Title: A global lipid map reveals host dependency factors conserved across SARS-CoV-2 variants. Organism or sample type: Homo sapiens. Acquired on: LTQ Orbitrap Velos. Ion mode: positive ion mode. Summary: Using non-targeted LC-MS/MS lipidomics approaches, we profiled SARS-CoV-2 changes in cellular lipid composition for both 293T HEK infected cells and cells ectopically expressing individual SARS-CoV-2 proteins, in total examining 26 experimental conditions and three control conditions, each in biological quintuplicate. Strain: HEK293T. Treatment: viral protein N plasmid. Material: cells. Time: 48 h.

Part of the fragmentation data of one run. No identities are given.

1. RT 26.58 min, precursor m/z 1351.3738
* 503.2961 -> 46
* 951.9776 -> 43
* 1003.8871 -> 57
* 1305.9486 -> 66
* 1314.3978 -> 100
* 1334.1464 -> 62
* 1335.1573 -> 89

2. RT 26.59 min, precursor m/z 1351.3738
* 356.0540 -> 33
* 503.1358 -> 45
* 1002.1354 -> 7
* 1002.8724 -> 63
* 1256.7085 -> 71
* 1291.1622 -> 46
* 1294.2300 -> 33
* 1300.2754 -> 98
* 1302.3993 -> 100
* 1314.5541 -> 49
* 1327.0182 -> 96
* 1333.2968 -> 34
* 1334.3527 -> 44
* 1335.4424 -> 21

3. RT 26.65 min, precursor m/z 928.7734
* 304.2534 -> 3
* 351.3521 -> 3
* 478.4813 -> 5
* 504.4024 -> 10
* 522.4290 -> 4
* 599.7723 -> 3
* 617.4476 -> 4
* 628.6295 -> 4
* 643.5724 -> 7
* 644.6046 -> 4
* 645.8079 -> 7
* 646.6138 -> 8
* 655.6403 -> 3
* 664.5853 -> 23
* 671.6617 -> 4
* 672.6876 -> 11
* 676.6145 -> 7
* 690.6437 -> 10
* 692.6470 -> 5
* 700.6589 -> 5
* 718.7202 -> 6
* 745.6736 -> 6
* 769.8105 -> 3
* 780.5535 -> 3
* 796.6789 -> 5
* 830.2465 -> 3
* 838.5211 -> 3
* 839.5173 -> 3
* 860.7706 -> 3
* 867.9103 -> 3
* 869.0078 -> 6
* 869.7061 -> 20
* 892.5758 -> 3
* 893.6788 -> 3
* 910.7010 -> 100
* 911.8217 -> 30

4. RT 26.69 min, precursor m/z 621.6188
* 113.1297 -> 14
* 127.1517 -> 25
* 137.1379 -> 12
* 141.0978 -> 43
* 151.1923 -> 13
* 155.0598 -> 58
* 169.1281 -> 65
* 183.1383 -> 44
* 197.1490 -> 32
* 211.2331 -> 24
* 224.0075 -> 9
* 225.1088 -> 56
* 239.2487 -> 21
* 253.2184 -> 47
* 263.3011 -> 49
* 266.3062 -> 9
* 277.2395 -> 10
* 279.8480 -> 9
* 281.1829 -> 100
* 291.2461 -> 43
* 295.3232 -> 13
* 297.2683 -> 30
* 305.3493 -> 9
* 309.2649 -> 99
* 322.3787 -> 15
* 323.3127 -> 12
* 337.3280 -> 13
* 338.2930 -> 33
* 347.3505 -> 37
* 353.3107 -> 68
* 365.3915 -> 27
* 381.3668 -> 54
* 552.1953 -> 9
* 592.7000 -> 9
* 603.6614 -> 55
* 604.7014 -> 10

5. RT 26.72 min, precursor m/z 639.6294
* 283.3032 -> 71
* 284.2987 -> 25
* 311.3832 -> 67
* 312.3395 -> 44
* 313.3457 -> 10
* 325.2870 -> 7
* 338.3804 -> 15
* 339.4034 -> 20
* 340.4167 -> 20
* 356.3965 -> 6
* 357.4046 -> 7
* 358.6538 -> 15
* 365.2271 -> 5
* 383.4426 -> 6
* 397.4370 -> 11
* 411.3889 -> 6
* 475.4986 -> 7
* 491.1530 -> 6
* 499.2787 -> 7
* 502.7366 -> 7
* 513.3269 -> 5
* 524.2832 -> 12
* 553.0814 -> 6
* 554.2809 -> 6
* 555.2332 -> 6
* 557.3817 -> 16
* 577.0050 -> 6
* 578.5018 -> 9
* 579.6091 -> 25
* 580.4533 -> 13
* 581.5712 -> 19
* 603.6873 -> 20
* 604.6300 -> 7
* 621.6718 -> 100
* 622.5451 -> 21
* 630.3873 -> 8

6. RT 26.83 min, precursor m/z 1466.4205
* 351.2123 -> 15
* 602.9137 -> 100
* 603.6921 -> 18
* 850.7911 -> 48
* 864.1864 -> 10
* 874.6121 -> 5
* 875.5175 -> 78
* 877.7281 -> 39
* 903.7395 -> 40
* 1186.1606 -> 60
* 1212.7263 -> 13
* 1213.7548 -> 14
* 1327.5177 -> 76
* 1450.7052 -> 40

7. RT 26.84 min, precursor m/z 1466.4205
* 589.5398 -> 42
* 590.3131 -> 32
* 603.6387 -> 40
* 862.0159 -> 28
* 863.3223 -> 96
* 865.4888 -> 11
* 873.5441 -> 28
* 875.6792 -> 9
* 877.6902 -> 100
* 888.8779 -> 8
* 1313.0304 -> 47
* 1362.4915 -> 19
* 1404.0557 -> 5
* 1408.0238 -> 39
* 1409.5044 -> 11
* 1411.6898 -> 45
* 1421.3596 -> 12
* 1428.2225 -> 38
* 1448.0841 -> 5
* 1449.0416 -> 44
* 1449.8088 -> 20
* 1451.1279 -> 19

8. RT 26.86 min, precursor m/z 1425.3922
* 354.9379 -> 7
* 356.1960 -> 5
* 504.1403 -> 14
* 575.7250 -> 31
* 576.8504 -> 4
* 577.6504 -> 29
* 821.8289 -> 11
* 822.5790 -> 5
* 823.6113 -> 19
* 831.6857 -> 9
* 849.5176 -> 40
* 850.6885 -> 54
* 851.6438 -> 31
* 856.5643 -> 5
* 874.4840 -> 20
* 875.8746 -> 5
* 877.4357 -> 12
* 879.6586 -> 12
* 980.3783 -> 3
* 994.0238 -> 8
* 1055.1407 -> 4
* 1173.0334 -> 9
* 1194.3191 -> 3
* 1338.3534 -> 3
* 1371.3141 -> 16
* 1373.1851 -> 6
* 1374.1826 -> 6
* 1376.1425 -> 14
* 1384.0758 -> 14
* 1390.0522 -> 19
* 1394.8116 -> 5
* 1408.2072 -> 100
* 1409.2936 -> 15

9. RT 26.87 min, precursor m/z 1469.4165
* 571.3318 -> 11
* 578.5526 -> 8
* 605.6499 -> 30
* 621.7577 -> 23
* 622.3681 -> 9
* 775.5736 -> 12
* 788.1528 -> 6
* 848.4789 -> 3
* 850.6066 -> 4
* 865.7141 -> 25
* 866.5737 -> 12
* 871.2806 -> 24
* 875.5699 -> 100
* 876.6984 -> 70
* 878.5439 -> 38
* 885.8580 -> 10
* 894.6075 -> 4
* 900.7136 -> 3
* 902.4615 -> 17
* 903.6185 -> 54
* 964.0341 -> 14
* 1193.7324 -> 20
* 1213.7369 -> 17
* 1214.7429 -> 6
* 1215.8611 -> 74
* 1337.9099 -> 37
* 1384.1624 -> 9
* 1411.9612 -> 33
* 1422.0953 -> 11
* 1427.3497 -> 19
* 1429.1442 -> 5
* 1450.7094 -> 14

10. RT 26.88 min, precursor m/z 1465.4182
* 603.3436 -> 5
* 605.3596 -> 3
* 708.7083 -> 3
* 721.5526 -> 3
* 797.6174 -> 5
* 854.4515 -> 3
* 863.8933 -> 12
* 873.6444 -> 7
* 874.5984 -> 8
* 875.8284 -> 5
* 878.4799 -> 9
* 888.5424 -> 4
* 901.6176 -> 8
* 927.8838 -> 3
* 1051.2322 -> 3
* 1079.9581 -> 4
* 1104.2189 -> 3
* 1187.0511 -> 4
* 1196.9711 -> 4
* 1207.4929 -> 5
* 1208.8085 -> 2
* 1211.9270 -> 7
* 1263.2404 -> 4
* 1401.4651 -> 3
* 1407.0367 -> 12
* 1413.9808 -> 4
* 1417.1558 -> 5
* 1418.4802 -> 4
* 1419.7523 -> 3
* 1421.3586 -> 2
* 1427.3267 -> 2
* 1429.2454 -> 10
* 1433.2209 -> 6
* 1447.0333 -> 8
* 1448.1920 -> 9
* 1465.4324 -> 100

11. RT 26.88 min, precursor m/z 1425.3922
* 548.6595 -> 22
* 550.5669 -> 8
* 575.4175 -> 19
* 576.7318 -> 15
* 771.7646 -> 3
* 821.6578 -> 3
* 822.6219 -> 2
* 829.5673 -> 4
* 830.7722 -> 4
* 832.5364 -> 4
* 847.5448 -> 6
* 848.8966 -> 14
* 849.6005 -> 63
* 850.6010 -> 60
* 855.6367 -> 8
* 856.3634 -> 4
* 874.8331 -> 3
* 877.4568 -> 10
* 1104.8164 -> 6
* 1365.4374 -> 7
* 1366.2223 -> 16
* 1371.5994 -> 5
* 1374.4283 -> 23
* 1376.3204 -> 5
* 1387.6733 -> 2
* 1389.5703 -> 2
* 1390.2394 -> 17
* 1406.1232 -> 4
* 1407.3063 -> 100
* 1408.1848 -> 16

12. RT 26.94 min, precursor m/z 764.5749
* 184.1007 -> 6
* 313.3146 -> 4
* 340.7940 -> 9
* 408.2271 -> 4
* 461.2977 -> 3
* 478.9496 -> 3
* 493.5497 -> 9
* 496.4500 -> 3
* 508.8510 -> 3
* 512.2310 -> 5
* 519.4765 -> 4
* 521.6067 -> 6
* 547.7386 -> 6
* 562.6800 -> 5
* 564.3696 -> 6
* 576.5959 -> 6
* 579.7233 -> 6
* 623.5895 -> 27
* 624.3784 -> 4
* 633.4316 -> 3
* 640.7062 -> 8
* 663.4909 -> 23
* 679.2969 -> 5
* 681.3214 -> 4
* 701.8857 -> 3
* 703.8503 -> 4
* 704.9964 -> 9
* 705.8354 -> 6
* 706.6550 -> 4
* 721.4545 -> 6
* 729.5930 -> 4
* 736.2910 -> 4
* 745.6328 -> 36
* 746.6314 -> 100
* 747.5920 -> 11
* 748.6175 -> 4

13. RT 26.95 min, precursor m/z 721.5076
* 184.0354 -> 65
* 185.1084 -> 29
* 277.2558 -> 11
* 338.3870 -> 19
* 371.2882 -> 10
* 377.3394 -> 14
* 380.4337 -> 13
* 387.1861 -> 19
* 397.3090 -> 67
* 425.3069 -> 15
* 437.1675 -> 86
* 454.3429 -> 13
* 455.4944 -> 13
* 465.2989 -> 16
* 467.4619 -> 12
* 469.2391 -> 10
* 479.4984 -> 18
* 513.6212 -> 20
* 535.5145 -> 17
* 547.4139 -> 11
* 577.4013 -> 10
* 595.5229 -> 20
* 597.7888 -> 16
* 601.6539 -> 20
* 619.6660 -> 18
* 623.7170 -> 43
* 633.5690 -> 19
* 636.2925 -> 34
* 639.7752 -> 14
* 661.4138 -> 43
* 662.5630 -> 16
* 663.5771 -> 31
* 693.6217 -> 11
* 702.9294 -> 44
* 703.7980 -> 100
* 704.6705 -> 12

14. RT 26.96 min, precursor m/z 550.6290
* 550.5015 -> 1
* 550.6302 -> 100
* 550.7548 -> 1
* 550.7808 -> 1

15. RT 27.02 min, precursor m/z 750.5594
* 184.1554 -> 37
* 283.3319 -> 8
* 364.2259 -> 25
* 387.4517 -> 10
* 411.2526 -> 8
* 412.2950 -> 8
* 483.7369 -> 8
* 485.4060 -> 10
* 507.5342 -> 18
* 520.4501 -> 15
* 521.6250 -> 12
* 565.5202 -> 17
* 570.4253 -> 9
* 585.4286 -> 10
* 607.5858 -> 9
* 625.6430 -> 10
* 626.6970 -> 52
* 631.6727 -> 15
* 652.6439 -> 21
* 663.6179 -> 69
* 664.7698 -> 11
* 665.7494 -> 13
* 668.6488 -> 17
* 682.2585 -> 15
* 690.4006 -> 32
* 691.6723 -> 10
* 692.6609 -> 85
* 702.6862 -> 19
* 704.7191 -> 10
* 707.6169 -> 100
* 712.7370 -> 9
* 714.7126 -> 9
* 715.9725 -> 12
* 731.7825 -> 21
* 732.8249 -> 82
* 733.7162 -> 17

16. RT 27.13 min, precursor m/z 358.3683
* 87.9894 -> 4
* 89.0614 -> 4
* 106.1055 -> 28
* 128.1685 -> 8
* 144.9372 -> 2
* 178.0834 -> 9
* 263.3264 -> 4
* 265.2511 -> 7
* 297.7227 -> 36
* 298.3228 -> 6
* 300.2127 -> 12
* 314.2973 -> 9
* 315.3044 -> 15
* 323.2757 -> 13
* 339.4038 -> 100

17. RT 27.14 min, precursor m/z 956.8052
* 383.7613 -> 9
* 478.3966 -> 55
* 479.0704 -> 11
* 496.3158 -> 20
* 506.4241 -> 8
* 524.4166 -> 13
* 614.3043 -> 9
* 630.8580 -> 6
* 634.9833 -> 6
* 657.5665 -> 80
* 658.6538 -> 39
* 670.8796 -> 19
* 671.6277 -> 10
* 672.6585 -> 20
* 674.5314 -> 12
* 685.8961 -> 9
* 687.7574 -> 8
* 700.6313 -> 69
* 713.7885 -> 8
* 718.7067 -> 100
* 746.7726 -> 28
* 774.0019 -> 33
* 828.7379 -> 6
* 842.6442 -> 11
* 852.6337 -> 7
* 871.0128 -> 8
* 877.0718 -> 29
* 895.6956 -> 7
* 897.0585 -> 39
* 898.8228 -> 25
* 910.7578 -> 25
* 913.0753 -> 7
* 921.0888 -> 26
* 928.1400 -> 13
* 938.1110 -> 27
* 938.8127 -> 55

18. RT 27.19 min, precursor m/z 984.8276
* 504.3933 -> 1
* 505.4368 -> 1
* 506.3958 -> 2
* 701.6838 -> 1
* 702.6207 -> 1
* 718.7400 -> 1
* 719.7318 -> 2
* 720.6533 -> 1
* 730.9089 -> 1
* 731.6331 -> 2
* 732.6659 -> 1
* 733.5434 -> 1
* 748.6691 -> 1
* 902.6653 -> 1
* 924.8903 -> 1
* 926.0058 -> 1
* 926.8647 -> 1
* 938.9443 -> 1
* 953.7675 -> 2
* 965.9097 -> 2
* 966.9230 -> 1
* 967.8762 -> 1
* 984.8334 -> 100

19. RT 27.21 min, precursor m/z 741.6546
* 309.1641 -> 3
* 322.1696 -> 5
* 331.2364 -> 4
* 373.1657 -> 5
* 380.0332 -> 3
* 385.2883 -> 12
* 390.3387 -> 3
* 403.3751 -> 5
* 420.5117 -> 3
* 429.1724 -> 6
* 439.3621 -> 4
* 440.3553 -> 7
* 467.4298 -> 4
* 476.7145 -> 9
* 482.3178 -> 5
* 485.3700 -> 5
* 495.4860 -> 5
* 497.3452 -> 3
* 510.4354 -> 6
* 523.7795 -> 6
* 524.6915 -> 9
* 552.7267 -> 5
* 565.5421 -> 5
* 582.2259 -> 8
* 621.5429 -> 6
* 623.5359 -> 6
* 624.2028 -> 5
* 657.0557 -> 5
* 659.3864 -> 10
* 680.8796 -> 5
* 681.5394 -> 20
* 682.5652 -> 16
* 683.3319 -> 3
* 690.6691 -> 5
* 698.4524 -> 17
* 723.7170 -> 100

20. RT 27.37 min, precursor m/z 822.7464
* 521.4829 -> 15
* 522.4896 -> 40
* 523.5176 -> 39
* 524.5040 -> 20
* 525.4747 -> 15
* 537.6232 -> 2
* 547.4855 -> 15
* 548.5189 -> 43
* 549.5354 -> 78
* 550.5563 -> 100
* 551.5291 -> 97
* 552.2230 -> 4
* 553.5374 -> 5
* 554.5908 -> 6
* 575.4993 -> 11
* 576.5556 -> 39
* 577.5449 -> 48
* 578.5533 -> 12
* 579.5382 -> 14
* 604.6309 -> 3
* 605.6003 -> 4
* 763.6998 -> 3
* 787.7302 -> 2
* 804.0117 -> 2
* 804.8692 -> 9
* 805.7647 -> 22

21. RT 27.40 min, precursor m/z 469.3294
* 171.0189 -> 7
* 189.0321 -> 3
* 209.1059 -> 2
* 212.1191 -> 3
* 283.2740 -> 2
* 325.2346 -> 3
* 327.3596 -> 3
* 329.1996 -> 100
* 330.2253 -> 2
* 333.2246 -> 4
* 342.2500 -> 4
* 387.3138 -> 4
* 401.1456 -> 6
* 409.2619 -> 13
* 410.4888 -> 4
* 411.3287 -> 10
* 427.3376 -> 2
* 450.7130 -> 5
* 451.3955 -> 10
* 452.4531 -> 13
* 460.3836 -> 9

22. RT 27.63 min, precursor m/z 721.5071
* 184.1166 -> 100
* 236.0279 -> 12
* 291.2717 -> 29
* 338.1625 -> 13
* 347.2884 -> 9
* 365.2115 -> 23
* 397.4435 -> 9
* 404.4319 -> 17
* 429.2632 -> 8
* 437.1904 -> 64
* 449.4997 -> 13
* 463.4093 -> 25
* 465.2220 -> 36
* 469.1586 -> 11
* 482.4263 -> 12
* 513.5994 -> 13
* 540.6131 -> 11
* 575.4921 -> 10
* 580.5512 -> 18
* 594.9985 -> 10
* 597.4893 -> 32
* 601.4836 -> 12
* 605.2979 -> 13
* 623.6136 -> 43
* 631.8391 -> 12
* 633.3435 -> 9
* 634.7863 -> 12
* 636.6906 -> 21
* 639.4694 -> 37
* 661.0792 -> 23
* 661.9435 -> 19
* 663.5707 -> 15
* 685.5883 -> 12
* 695.0750 -> 8
* 702.8601 -> 21
* 703.7534 -> 91

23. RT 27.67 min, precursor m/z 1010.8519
* 363.3297 -> 5
* 425.3314 -> 3
* 504.4869 -> 53
* 522.4171 -> 11
* 532.5146 -> 3
* 583.4409 -> 2
* 604.8215 -> 5
* 613.5157 -> 3
* 636.6577 -> 4
* 651.7271 -> 3
* 718.7441 -> 3
* 728.7524 -> 28
* 731.1043 -> 4
* 746.7557 -> 100
* 754.7560 -> 5
* 758.6866 -> 4
* 767.7370 -> 4
* 771.0496 -> 4
* 772.8376 -> 11
* 826.9050 -> 9
* 827.9431 -> 14
* 843.7240 -> 3
* 854.9493 -> 3
* 876.9348 -> 3
* 912.5035 -> 7
* 922.0552 -> 4
* 938.0313 -> 3
* 950.1014 -> 10
* 950.8993 -> 60
* 951.7221 -> 6
* 952.9552 -> 38
* 974.8465 -> 3
* 975.7730 -> 3
* 992.1797 -> 17
* 993.0521 -> 14
* 993.8795 -> 7

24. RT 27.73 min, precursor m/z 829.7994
* 523.8346 -> 100
* 569.8871 -> 17
* 570.6539 -> 75
* 571.2820 -> 54
* 812.7914 -> 8

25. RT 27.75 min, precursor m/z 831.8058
* 523.5781 -> 10
* 524.5432 -> 21
* 525.5256 -> 11
* 570.6899 -> 34
* 571.8441 -> 100
* 572.8297 -> 75
* 813.7308 -> 5
* 814.7733 -> 4

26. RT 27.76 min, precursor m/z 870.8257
* 446.9295 -> 43
* 514.0453 -> 68
* 523.5901 -> 71
* 541.5669 -> 11
* 587.6951 -> 100
* 597.7319 -> 9
* 697.7305 -> 21
* 723.8527 -> 42
* 778.3433 -> 96
* 803.0101 -> 35
* 812.6291 -> 43
* 814.1519 -> 53
* 825.0509 -> 83
* 836.8096 -> 59

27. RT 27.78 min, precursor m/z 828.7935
* 523.5793 -> 20
* 545.5463 -> 9
* 546.5529 -> 4
* 549.5915 -> 2
* 568.8497 -> 5
* 569.8855 -> 100
* 571.5573 -> 18
* 572.5510 -> 7
* 573.5610 -> 3
* 599.5689 -> 13
* 600.5876 -> 6
* 811.7736 -> 3

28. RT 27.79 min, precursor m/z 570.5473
* 121.0695 -> 6
* 123.1356 -> 4
* 125.1033 -> 2
* 135.0956 -> 10
* 137.1231 -> 7
* 149.1238 -> 7
* 165.2025 -> 2
* 172.2170 -> 3
* 207.2118 -> 4
* 225.2159 -> 50
* 272.3271 -> 100
* 299.2886 -> 13
* 328.3621 -> 13
* 496.5997 -> 10

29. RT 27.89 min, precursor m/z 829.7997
* 523.5028 -> 16
* 524.5105 -> 21
* 569.7023 -> 3
* 570.6344 -> 49
* 571.5916 -> 100
* 572.5247 -> 3
* 573.5078 -> 4
* 813.8153 -> 5

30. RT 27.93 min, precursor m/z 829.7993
* 523.5042 -> 14
* 569.7457 -> 4
* 570.8347 -> 100
* 571.5280 -> 4
* 572.5127 -> 8
* 573.5203 -> 4
* 574.5259 -> 4
* 812.8115 -> 2

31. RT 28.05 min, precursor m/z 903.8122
* 530.3821 -> 6
* 539.6125 -> 7
* 549.6178 -> 9
* 553.5538 -> 10
* 554.5611 -> 7
* 578.6932 -> 11
* 580.8760 -> 8
* 588.6191 -> 7
* 599.7004 -> 14
* 601.5658 -> 57
* 602.7296 -> 37
* 603.6379 -> 15
* 604.6270 -> 44
* 605.6013 -> 21
* 606.6283 -> 12
* 621.5053 -> 50
* 623.5974 -> 22
* 628.6281 -> 14
* 629.5290 -> 11
* 630.6303 -> 13
* 632.6689 -> 5
* 647.6140 -> 33
* 649.5280 -> 9
* 657.5747 -> 5
* 718.8198 -> 8
* 763.8734 -> 5
* 779.8196 -> 12
* 805.7505 -> 6
* 821.9828 -> 6
* 840.8461 -> 7
* 843.8570 -> 90
* 845.7456 -> 16
* 862.1497 -> 6
* 868.7869 -> 24
* 886.1816 -> 43
* 886.8994 -> 100

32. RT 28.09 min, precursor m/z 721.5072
* 184.0899 -> 53
* 185.0957 -> 4
* 239.1851 -> 5
* 278.1065 -> 8
* 351.2628 -> 100
* 352.2403 -> 89
* 353.3636 -> 13
* 364.4262 -> 8
* 367.4186 -> 7
* 397.2844 -> 8
* 437.2974 -> 17
* 439.2700 -> 7
* 465.3364 -> 7
* 481.3066 -> 8
* 515.5043 -> 6
* 521.4090 -> 5
* 551.4200 -> 5
* 558.1741 -> 5
* 561.5097 -> 5
* 580.6744 -> 5
* 581.5745 -> 5
* 597.4992 -> 13
* 619.7141 -> 4
* 623.6202 -> 11
* 632.7443 -> 5
* 639.5948 -> 19
* 661.5389 -> 16
* 663.4489 -> 32
* 665.7541 -> 8
* 677.2609 -> 5
* 683.6460 -> 7
* 690.6080 -> 6
* 698.1187 -> 7
* 702.7772 -> 17
* 703.9072 -> 47
* 704.7531 -> 9

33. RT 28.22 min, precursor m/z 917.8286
* 262.1189 -> 10
* 295.1766 -> 5
* 309.3193 -> 16
* 379.1794 -> 17
* 471.3403 -> 4
* 577.5688 -> 3
* 578.4149 -> 44
* 589.5922 -> 4
* 620.6098 -> 11
* 631.8187 -> 10
* 633.5946 -> 9
* 634.7306 -> 10
* 804.9504 -> 10
* 832.9539 -> 4
* 842.9888 -> 6
* 857.7508 -> 100
* 858.9425 -> 10
* 872.4808 -> 21
* 882.8826 -> 20
* 900.1829 -> 8
* 900.8591 -> 13

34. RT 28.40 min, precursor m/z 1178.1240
* 130.9034 -> 5
* 131.0148 -> 4
* 131.1263 -> 1
* 840.8276 -> 1
* 1160.1160 -> 1
* 1178.1245 -> 100

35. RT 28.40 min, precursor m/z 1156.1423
* 268.3007 -> 8
* 338.3063 -> 21
* 605.5996 -> 100
* 606.6029 -> 18
* 1156.1428 -> 3

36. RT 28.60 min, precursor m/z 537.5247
* 99.1365 -> 11
* 127.1436 -> 15
* 141.1022 -> 16
* 165.1629 -> 4
* 183.2054 -> 5
* 211.1917 -> 4
* 281.3121 -> 100
* 294.2649 -> 2
* 296.7248 -> 5
* 299.3386 -> 10
* 389.9060 -> 2
* 453.1188 -> 2
* 455.4822 -> 4
* 469.2732 -> 3
* 477.4875 -> 6
* 478.3297 -> 3
* 479.3259 -> 6
* 480.1210 -> 2
* 481.9166 -> 3
* 492.7024 -> 2
* 503.9941 -> 11
* 519.8967 -> 38

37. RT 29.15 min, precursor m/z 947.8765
* 564.5632 -> 9
* 592.5331 -> 43
* 615.5705 -> 4
* 620.7127 -> 38
* 631.7831 -> 6
* 636.3032 -> 3
* 637.6293 -> 7
* 641.5509 -> 9
* 643.7890 -> 16
* 647.6270 -> 23
* 648.6708 -> 9
* 649.7300 -> 7
* 659.6313 -> 7
* 660.5825 -> 30
* 662.6321 -> 36
* 663.5998 -> 10
* 664.8291 -> 7
* 665.6129 -> 16
* 691.8709 -> 11
* 696.6130 -> 3
* 706.4183 -> 6
* 759.6377 -> 11
* 799.6935 -> 5
* 823.7944 -> 26
* 844.0005 -> 7
* 879.4677 -> 2
* 887.8602 -> 100
* 890.1375 -> 13
* 914.7163 -> 7
* 920.7894 -> 3
* 929.7441 -> 4
* 931.0078 -> 15
* 946.2863 -> 11

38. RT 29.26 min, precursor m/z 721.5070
* 184.1047 -> 34
* 283.2309 -> 26
* 330.3043 -> 20
* 356.6555 -> 27
* 364.3818 -> 42
* 365.4140 -> 24
* 369.1702 -> 19
* 387.3147 -> 14
* 397.3207 -> 37
* 409.2963 -> 14
* 423.7766 -> 14
* 437.4203 -> 54
* 465.4860 -> 15
* 491.6957 -> 16
* 501.4581 -> 14
* 515.5350 -> 20
* 517.3820 -> 16
* 533.3452 -> 26
* 541.5927 -> 18
* 574.3364 -> 13
* 580.8223 -> 17
* 581.7433 -> 35
* 604.9419 -> 28
* 635.9559 -> 18
* 639.3321 -> 56
* 647.5373 -> 30
* 653.3540 -> 25
* 660.7257 -> 23
* 661.6909 -> 24
* 663.6498 -> 27
* 679.6487 -> 22
* 680.7361 -> 13
* 702.9460 -> 40
* 703.7504 -> 100
* 704.5015 -> 17
* 712.8311 -> 35

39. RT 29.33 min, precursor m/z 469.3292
* 157.1827 -> 2
* 170.9799 -> 2
* 329.1768 -> 100
* 339.2244 -> 3
* 343.2859 -> 3
* 351.2845 -> 3
* 352.3485 -> 4
* 384.1953 -> 3
* 387.0694 -> 14
* 400.8974 -> 4
* 409.3957 -> 4
* 411.0771 -> 18
* 433.1125 -> 2
* 451.0599 -> 7
* 452.1388 -> 6
* 460.8949 -> 3

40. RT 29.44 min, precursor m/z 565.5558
* 113.1286 -> 17
* 123.0984 -> 6
* 127.1030 -> 29
* 136.9445 -> 3
* 141.1796 -> 26
* 155.1552 -> 31
* 165.1419 -> 4
* 183.2073 -> 26
* 197.2161 -> 13
* 225.2265 -> 22
* 239.2560 -> 26
* 252.0268 -> 7
* 253.3138 -> 31
* 257.3069 -> 9
* 267.3208 -> 6
* 281.2362 -> 39
* 282.3324 -> 4
* 291.3419 -> 44
* 297.3473 -> 29
* 309.3024 -> 100
* 313.3414 -> 5
* 325.3667 -> 22
* 327.4083 -> 7
* 439.3411 -> 2
* 546.6779 -> 2
* 547.6598 -> 7
* 548.5908 -> 4
